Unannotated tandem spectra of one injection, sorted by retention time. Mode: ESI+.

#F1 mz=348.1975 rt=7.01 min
{"peaks": [[83.0485,0.07],[94.0315,0.05],[109.0988,0.06],[135.1194,0.05],[137.0461,0.04],[145.0154,0.08],[149.1371,0.05],[158.9104,0.05],[170.1116,0.06],[178.9205,0.06],[179.0844,0.05],[185.1330,0.06],[193.0508,0.06],[197.1471,0.04],[203.1410,0.09],[219.1755,1.00],[220.1780,0.11],[221.1634,0.05],[222.1902,0.05],[232.9525,0.06],[257.9205,0.06],[259.1677,0.06],[284.9066,0.06],[292.8899,0.05],[301.0273,0.05],[306.2593,0.06],[317.0441,0.04],[317.1500,0.07],[318.1077,0.09],[318.8757,0.05],[335.0739,0.07],[335.1539,0.43],[336.1576,0.10],[337.1666,0.07],[338.1615,0.06],[348.1998,0.97]]}

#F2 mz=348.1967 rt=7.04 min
{"peaks": [[89.0584,0.03],[127.0078,0.07],[133.0964,0.03],[145.0215,0.03],[159.1160,0.03],[163.9809,0.03],[172.9889,0.02],[188.1185,0.03],[203.1047,0.03],[203.1432,0.26],[219.1754,0.76],[220.1812,0.08],[260.1718,0.02],[268.8686,0.02],[276.3165,0.03],[281.1427,0.05],[291.1274,0.03],[294.1245,0.03],[295.1555,0.04],[297.0978,0.02],[305.2275,0.03],[317.1365,0.03],[317.1572,0.03],[318.1638,0.04],[326.2119,0.03],[335.1553,0.28],[336.1579,0.07],[337.1638,0.03],[343.1410,0.03],[348.1959,1.00]]}

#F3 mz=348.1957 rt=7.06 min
{"peaks": [[121.0644,0.02],[124.9899,0.04],[136.0662,0.02],[137.0518,0.03],[151.1031,0.03],[161.1328,0.03],[163.0275,0.03],[163.8849,0.02],[168.9674,0.02],[171.0808,0.02],[175.1515,0.03],[203.1444,0.17],[219.1755,0.61],[220.1749,0.16],[221.0462,0.03],[221.1839,0.03],[226.0865,0.03],[245.1254,0.02],[259.1732,0.03],[263.1339,0.06],[275.0977,0.02],[279.0959,0.03],[281.1407,0.04],[289.1134,0.03],[293.0992,0.02],[299.1487,0.02],[301.1626,0.02],[309.1704,0.02],[317.1369,0.07],[322.8412,0.03],[324.2104,0.03],[335.0951,0.03],[335.1515,0.27],[336.1614,0.04],[345.1533,0.02],[348.1964,1.00]]}

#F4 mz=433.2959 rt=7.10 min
{"peaks": [[118.9880,0.08],[149.1353,0.10],[152.9821,0.09],[154.9991,0.06],[155.0650,0.10],[176.9933,0.08],[184.0759,0.07],[187.0339,0.08],[191.0002,0.09],[194.0508,0.06],[203.0041,0.06],[207.0332,0.09],[217.0514,0.14],[224.2344,0.06],[267.1140,0.10],[268.1256,0.07],[314.2127,0.06],[333.9050,0.06],[339.2070,0.07],[343.1839,0.07],[348.1924,0.08],[349.2211,0.11],[368.1898,0.10],[377.2406,0.08],[386.3343,0.07],[387.2363,0.07],[391.4641,0.06],[399.9859,0.06],[402.4444,0.10],[404.7823,0.10],[412.3499,0.07],[412.7739,0.09],[413.7431,0.07],[414.2494,0.09],[421.7587,0.10],[433.2925,1.00]]}

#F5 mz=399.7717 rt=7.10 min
{"peaks": [[84.0419,0.11],[85.1013,0.11],[115.0774,0.09],[118.9189,0.10],[125.0088,0.11],[137.0017,0.11],[137.1341,0.11],[147.1149,0.10],[163.0211,0.10],[175.0225,0.10],[177.1323,0.15],[183.0341,0.09],[186.0422,0.10],[191.0608,0.10],[203.1496,0.12],[219.1828,0.10],[243.0248,0.12],[249.1437,0.16],[285.2243,0.10],[285.9427,0.10],[313.2104,0.14],[314.9224,0.13],[326.1452,0.11],[331.2191,0.57],[339.2197,1.00],[340.2247,0.15],[343.1929,0.31],[346.8373,0.11],[349.7148,0.15],[357.2338,0.47],[365.1795,0.11],[367.1819,0.16],[377.9861,0.21],[388.0011,0.11],[397.2081,0.11],[399.7749,0.31]]}

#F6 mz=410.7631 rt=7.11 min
{"peaks": [[81.0667,0.15],[83.0497,0.17],[136.0043,0.17],[136.9357,0.22],[147.1188,0.16],[163.0131,0.34],[187.0078,0.15],[204.2233,0.17],[216.9802,0.18],[225.0868,0.15],[235.0853,0.16],[240.2373,0.17],[258.0099,0.21],[295.3300,0.16],[309.0678,0.23],[311.9279,0.20],[330.6576,0.20],[331.1754,0.15],[335.1483,0.18],[339.2104,0.21],[343.1970,0.80],[344.2079,0.25],[357.1931,0.38],[357.2339,0.28],[361.2023,1.00],[366.1785,0.17],[367.2003,0.42],[368.2213,0.16],[377.9864,0.17],[380.8573,0.23],[384.4525,0.20],[401.2980,0.19],[403.0164,0.22],[405.7403,0.18],[408.3451,0.17],[409.2479,0.17]]}

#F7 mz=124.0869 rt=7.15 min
{"peaks": [[84.9589,0.20],[124.0891,1.00]]}

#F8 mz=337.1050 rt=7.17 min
{"peaks": [[131.0821,0.11],[160.1239,0.10],[184.8877,0.08],[236.0092,0.10],[245.9642,0.11],[253.1490,0.06],[269.8458,0.11],[293.8845,0.08],[313.8970,0.09],[321.2921,0.14],[331.2155,0.12],[332.8330,0.08],[335.1899,0.08],[335.2522,0.13],[337.1050,1.00]]}

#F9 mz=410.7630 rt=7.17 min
{"peaks": [[85.0981,0.12],[86.0941,0.08],[101.0634,0.11],[111.1120,0.08],[118.9174,0.07],[140.9845,0.10],[141.9926,0.12],[163.0147,0.21],[166.0570,0.11],[184.0822,0.10],[185.0256,0.08],[211.1018,0.09],[212.0311,0.08],[217.0784,0.09],[222.9773,0.08],[232.1068,0.09],[236.0536,0.11],[244.1171,0.09],[249.0771,0.08],[267.0821,0.10],[287.1687,0.08],[321.6562,0.09],[322.7746,0.09],[331.2174,0.21],[339.2177,0.11],[339.6571,0.10],[342.1934,0.08],[343.1947,1.00],[357.1937,0.09],[357.2373,0.12],[358.2807,0.09],[361.2032,0.31],[362.2144,0.14],[368.1920,0.09],[399.7766,0.23],[410.7653,0.34]]}

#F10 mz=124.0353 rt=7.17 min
{"peaks": [[102.9715,1.00]]}

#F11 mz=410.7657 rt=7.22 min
{"peaks": [[86.0976,0.08],[104.1108,0.09],[125.0011,0.19],[128.9863,0.07],[131.0148,0.08],[136.9290,0.08],[162.9349,0.06],[181.0259,0.07],[184.0741,0.14],[187.0672,0.07],[191.0685,0.10],[201.0211,0.08],[225.2218,0.09],[238.8521,0.07],[241.0743,0.07],[262.1360,0.11],[263.1021,0.11],[267.9554,0.08],[283.1144,0.06],[289.1837,0.06],[297.9305,0.07],[328.1903,0.09],[331.2118,0.16],[332.2222,0.08],[343.1301,0.12],[343.1950,1.00],[344.1967,0.16],[351.0677,0.07],[354.7238,0.08],[357.2315,0.12],[361.2064,0.32],[362.1942,0.07],[367.1999,0.11],[371.2733,0.09],[408.2605,0.14],[410.7655,0.41]]}

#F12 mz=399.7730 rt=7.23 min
{"peaks": [[111.1169,0.23],[135.0217,0.18],[136.9984,0.26],[146.0152,0.21],[146.0954,0.21],[148.0644,0.21],[167.0332,0.15],[184.0780,0.26],[189.1496,0.29],[194.1136,0.16],[200.0139,0.17],[228.0730,0.21],[228.1348,0.28],[257.0894,0.18],[266.8554,0.18],[273.1237,0.16],[283.2561,0.30],[302.8792,0.17],[313.2079,0.26],[319.1464,0.25],[321.2143,0.31],[323.1956,0.16],[331.2153,0.17],[332.2172,0.16],[333.2428,0.16],[334.2512,0.20],[339.1771,0.32],[339.2214,0.68],[354.9330,0.16],[357.2347,1.00],[358.2424,0.19],[361.1799,0.21],[363.1724,0.17],[378.0056,0.23],[397.2858,0.16],[399.7736,0.38]]}

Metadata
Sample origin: Mus musculus
MS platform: maXis
Run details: material: brain; treatment: saline, no Streptococcus
Project: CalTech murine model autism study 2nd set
